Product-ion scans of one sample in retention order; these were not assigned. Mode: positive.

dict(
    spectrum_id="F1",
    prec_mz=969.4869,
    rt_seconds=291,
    mz_array=np.array([969.488, 804.899, 682.839, 429.216, 428.212, 331.163, 266.124, 245.113, 229.157, 120.078]),
    intensity_array=np.array([38.60, 24.33, 21.98, 33.89, 100.00, 23.83, 27.17, 21.98, 32.37, 29.54])
)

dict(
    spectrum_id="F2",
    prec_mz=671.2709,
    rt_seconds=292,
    mz_array=np.array([671.267, 599.246, 343.168, 342.167, 279.088, 278.091, 268.110, 252.075, 246.117, 229.157]),
    intensity_array=np.array([100.00, 10.64, 10.24, 12.01, 11.40, 16.22, 11.20, 11.61, 9.99, 12.62])
)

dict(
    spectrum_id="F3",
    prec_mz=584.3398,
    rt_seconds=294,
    mz_array=np.array([558.014, 370.216, 296.104, 243.144, 229.133, 215.137, 211.180, 158.060, 136.073, 116.068]),
    intensity_array=np.array([77.98, 32.76, 41.38, 46.56, 69.73, 100.00, 36.96, 30.83, 30.27, 39.45])
)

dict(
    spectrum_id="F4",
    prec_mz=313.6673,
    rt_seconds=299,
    mz_array=np.array([298.262, 273.133, 231.120, 206.055, 205.073, 188.043, 129.104, 116.070, 110.072, 105.032]),
    intensity_array=np.array([18.08, 100.00, 29.44, 33.81, 18.95, 42.43, 20.12, 16.61, 19.38, 24.34])
)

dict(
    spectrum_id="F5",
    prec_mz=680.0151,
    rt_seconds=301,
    mz_array=np.array([527.282, 373.165, 325.132, 308.138, 280.144, 278.147, 229.153, 226.119, 205.118, 110.072]),
    intensity_array=np.array([32.64, 34.33, 32.91, 100.00, 80.47, 26.34, 26.86, 32.13, 27.51, 34.06])
)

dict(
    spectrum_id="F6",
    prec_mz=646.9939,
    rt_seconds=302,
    mz_array=np.array([428.215, 363.179, 331.160, 296.158, 278.147, 266.124, 226.119, 212.140, 120.080, 110.072]),
    intensity_array=np.array([95.61, 51.81, 44.34, 56.64, 50.49, 78.91, 46.63, 40.70, 100.00, 49.15])
)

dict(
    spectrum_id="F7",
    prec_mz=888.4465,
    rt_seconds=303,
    mz_array=np.array([506.218, 384.230, 383.228, 360.186, 359.157, 344.177, 286.173, 230.158, 229.155, 155.083]),
    intensity_array=np.array([12.96, 11.60, 100.00, 8.51, 22.07, 8.35, 26.37, 13.28, 53.03, 11.11])
)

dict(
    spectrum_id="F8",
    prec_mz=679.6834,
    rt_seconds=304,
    mz_array=np.array([616.821, 324.099, 296.161, 296.104, 230.108, 226.117, 205.117, 195.112, 183.148, 120.081]),
    intensity_array=np.array([40.82, 100.00, 48.41, 39.60, 41.82, 51.86, 61.38, 77.98, 41.31, 48.17])
)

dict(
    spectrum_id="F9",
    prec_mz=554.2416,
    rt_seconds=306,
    mz_array=np.array([360.190, 292.107, 280.141, 265.110, 264.113, 263.142, 229.159, 167.062, 110.077, 84.079]),
    intensity_array=np.array([23.47, 54.93, 20.57, 14.75, 100.00, 22.25, 18.03, 14.47, 16.61, 18.97])
)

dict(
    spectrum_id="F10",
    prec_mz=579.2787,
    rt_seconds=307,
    mz_array=np.array([579.277, 433.209, 432.208, 382.171, 326.203, 215.146, 213.120, 213.089, 120.079, 116.071]),
    intensity_array=np.array([100.00, 26.95, 70.36, 21.15, 19.17, 22.79, 20.43, 20.80, 22.24, 31.84])
)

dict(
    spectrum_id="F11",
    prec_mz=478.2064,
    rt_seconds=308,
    mz_array=np.array([478.207, 336.150, 335.149, 268.074, 267.088, 231.124, 212.126, 181.104, 110.073, 105.034]),
    intensity_array=np.array([82.37, 40.43, 86.91, 41.31, 24.30, 74.80, 39.79, 21.91, 32.74, 100.00])
)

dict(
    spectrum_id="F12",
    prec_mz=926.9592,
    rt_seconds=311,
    mz_array=np.array([507.299, 344.181, 343.168, 342.164, 341.184, 245.111, 244.128, 235.110, 230.111, 229.153]),
    intensity_array=np.array([24.49, 28.61, 33.64, 100.00, 59.47, 42.55, 32.71, 23.57, 23.80, 26.78])
)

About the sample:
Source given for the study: environmental samples
Mass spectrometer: maXis
Preparation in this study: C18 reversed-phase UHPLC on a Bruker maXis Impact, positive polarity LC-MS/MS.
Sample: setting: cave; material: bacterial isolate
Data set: Cave Bacteria Metabolic Profiling
Keywords: Cave Bacteria
